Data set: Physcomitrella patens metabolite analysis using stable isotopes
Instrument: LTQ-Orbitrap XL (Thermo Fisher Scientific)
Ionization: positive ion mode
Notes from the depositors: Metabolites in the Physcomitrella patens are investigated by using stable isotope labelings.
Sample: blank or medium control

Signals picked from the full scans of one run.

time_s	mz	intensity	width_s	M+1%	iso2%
108	579.152	3.6e3	19	-	-
110	111.039	3.1e3	82	-	-
112	217.040	2.7e3	28	-	-
115	197.680	4.4e3	21	-	-
119	579.250	2.7e3	21	-	-
122	112.018	1.9e4	50	-	-
124	186.951	9.0e3	24	-	-
124	158.000	6.7e3	52	-	-
124	199.983	3.8e3	35	-	-
124	110.022	3.0e3	30	-	-
126	234.959	8.2e3	207	-	-
129	162.998	5.5e3	12	-	-
129	579.076	3.3e3	26	-	-
134	186.953	1.5e4	21	-	-
134	232.984	4.2e3	21	-	-
134	227.987	3.8e3	47	-	-
134	227.978	3.5e3	26	-	-
134	171.146	2.8e3	156	-	-
136	186.980	3.3e3	31	-	-
136	578.979	3.2e3	19	-	-
141	579.104	3.0e3	38	-	-
141	117.935	2.8e3	47	-	-
143	102.536	5.0e3	77	-	-
143	158.965	5.0e3	22	-	-
143	176.922	3.1e3	26	-	-
148	197.679	4.7e3	12	-	-
148	171.101	4.4e3	172	-	-
148	578.940	3.0e3	14	-	-
150	222.170	2.8e3	46	-	-
150	206.006	2.7e3	59	-	-
150	147.970	2.7e3	15	-	-
153	210.170	3.1e3	70	-	-
155	186.953	1.5e4	15	-	-
155	186.963	6.0e3	24	-	-
155	186.981	4.4e3	24	-	-
155	158.007	3.7e3	24	-	-
155	583.207	3.7e3	14	-	-
155	578.774	3.5e3	32	-	-
160	158.958	5.5e3	42	-	-
162	154.967	8.1e3	185	-	-
162	141.953	3.2e3	86	-	-
165	182.980	3.2e3	68	-	-
165	152.016	3.2e3	172	-	-
165	157.995	2.9e3	22	-	-
173	182.982	3.6e3	31	-	-
177	303.884	2.7e4	10	-	-
177	112.018	1.7e4	13	-	-
177	578.790	3.6e3	23	-	-
177	170.469	3.3e3	10	-	-
177	237.959	2.7e3	13	-	-
180	232.988	3.4e3	18	-	-
180	256.235	3.3e3	137	-	-
180	199.991	2.9e3	51	-	-
185	186.951	7.6e3	28	-	-
185	182.981	3.3e3	62	-	-
193	110.522	7.4e3	10	-	-
193	157.997	2.9e3	48	-	-
193	413.266	2.7e3	186	-	-
198	186.981	4.6e3	23	-	-
200	232.154	3.0e3	203	-	-
208	186.953	1.1e4	20	-	-
208	158.959	7.0e3	18	-	-
208	232.975	6.8e3	21	-	-
208	158.000	6.4e3	20	-	-
208	232.984	6.3e3	15	-	-
208	205.107	3.0e3	234	-	-
211	112.018	1.5e4	23	-	-
211	182.990	3.6e3	28	-	-
211	239.164	2.8e3	227	-	-
216	186.981	4.7e3	31	-	-
216	171.993	4.3e3	44	-	-
221	186.953	8.5e3	21	-	-
221	186.960	8.0e3	47	-	-
221	232.985	6.0e3	55	-	-
221	182.982	4.6e3	77	-	-
224	195.993	1.3e4	108	-	-
224	287.222	3.8e3	254	-	-
226	274.159	2.7e3	277	-	-
229	406.138	2.8e3	197	-	-
231	110.522	3.7e3	16	-	-
231	197.154	3.0e3	226	-	-
234	215.164	2.9e3	171	-	-
236	300.290	8.7e3	187	20	-
242	232.976	6.4e3	83	-	-
242	182.988	4.3e3	36	-	-
247	110.522	4.8e3	31	-	-
250	169.122	3.6e3	105	-	-
255	181.122	2.9e3	240	-	-
258	200.991	4.3e3	35	-	-
260	228.986	5.0e3	18	-	-
260	347.298	4.0e3	212	-	-
260	578.856	2.9e3	21	-	-
265	194.042	7.3e3	64	-	-
265	274.007	6.5e3	121	-	-
265	254.009	6.1e3	80	-	-
265	364.324	5.3e3	187	-	-
265	272.020	3.1e3	82	-	-
265	255.029	3.0e3	26	-	-
265	297.015	2.8e3	52	-	-
270	110.008	2.6e4	12	-	-
270	181.011	8.6e3	102	-	-
270	190.994	5.4e3	20	-	-
270	304.248	4.7e3	177	-	-
275	123.040	2.6e4	7	-	-
275	187.081	1.9e4	7	-	-
275	132.998	1.8e4	9	-	-
275	239.967	1.8e4	7	-	-
275	255.939	1.7e4	12	-	-
275	112.068	1.7e4	9	-	-
275	158.012	1.2e4	9	-	-
275	105.003	1.2e4	9	-	-
275	129.020	1.1e4	9	-	-
275	155.030	1.0e4	9	-	-
275	248.157	8.3e3	9	-	-
275	168.025	7.9e3	9	-	-
275	296.966	7.4e3	9	-	-
275	186.981	7.4e3	56	-	-
275	120.057	7.1e3	12	-	-
275	290.012	5.2e3	7	-	-
275	318.966	4.5e3	9	-	-
275	176.921	4.4e3	22	-	-
275	157.999	3.9e3	17	-	-
275	219.031	3.8e3	178	-	-
275	182.988	3.8e3	53	-	-
275	107.022	3.6e3	9	-	-
275	578.978	3.3e3	22	-	-
275	578.935	3.3e3	17	-	-
275	139.075	2.7e3	61	-	-
278	184.986	3.3e4	30	-	-
278	223.989	1.9e4	12	-	-
278	143.997	1.9e4	12	-	-
278	102.536	1.6e4	12	-	-
278	185.023	1.3e4	9	-	-
278	130.017	1.3e4	9	-	-
278	213.018	1.2e4	9	-	-
278	151.039	9.8e3	9	-	-
278	190.979	8.8e3	12	-	-
278	111.039	8.5e3	14	-	-
278	271.916	6.9e3	9	-	-
278	149.953	6.9e3	12	-	-
278	130.521	5.7e3	19	-	-
278	192.976	4.4e3	14	-	-
278	106.992	3.6e3	45	-	-
278	321.911	2.9e3	12	-	-
280	232.022	1.1e4	87	-	-
280	170.552	5.5e3	19	-	-
280	123.531	4.1e3	12	-	-
280	185.154	3.8e3	156	-	-
280	152.997	3.5e3	48	-	-
280	444.405	3.3e3	249	-	-
280	232.970	3.3e3	37	-	-
280	579.061	3.3e3	19	-	-
280	163.000	3.2e3	56	-	-
280	428.382	2.9e3	61	-	-
280	187.096	2.7e3	135	-	-
282	134.987	1.2e4	110	-	-
282	110.522	5.2e3	19	-	-
282	222.037	4.3e3	118	-	-
282	579.113	3.5e3	32	-	-
282	205.026	3.1e3	124	-	-
285	388.342	8.7e3	226	-	-
285	196.038	6.9e3	98	-	-
285	190.995	5.1e3	77	-	-
285	297.015	3.1e3	28	-	-
285	481.156	2.9e3	28	-	-
285	157.086	2.9e3	214	-	-
285	167.055	2.9e3	28	-	-
285	405.321	2.9e3	270	-	-
287	232.975	6.2e3	28	-	-
287	186.960	5.3e3	38	-	-
287	186.952	4.9e3	51	-	-
287	145.122	4.0e3	107	-	-
287	141.956	3.9e3	15	-	-
287	141.091	3.7e3	131	-	-
287	204.123	3.3e3	175	-	-
287	251.054	3.0e3	68	-	-
290	328.321	6.9e3	203	-	-
290	245.045	6.4e3	79	-	-
290	299.258	3.3e3	64	-	-
290	332.120	2.9e3	113	-	-
292	176.032	2.2e4	156	-	-
292	110.522	4.0e3	13	-	-
292	253.216	3.3e3	247	-	-
295	112.018	9.0e3	16	-	-
295	251.050	4.1e3	53	-	-
295	187.133	3.7e3	248	-	-
295	205.086	3.6e3	196	-	-
295	146.063	3.1e3	203	-	-
298	268.061	1.5e4	72	-	-
303	255.029	3.4e3	33	-	-
303	227.164	2.9e3	116	-	-
306	178.027	2.0e4	36	-	-
306	138.507	8.8e3	29	-	-
306	110.522	4.3e3	10	-	-
306	109.022	3.6e3	59	-	-
308	248.017	6.8e3	28	-	-
308	164.074	6.6e3	10	-	-
308	220.003	3.4e3	13	-	-
311	156.077	2.9e4	10	-	-
311	413.266	8.0e3	13	-	-
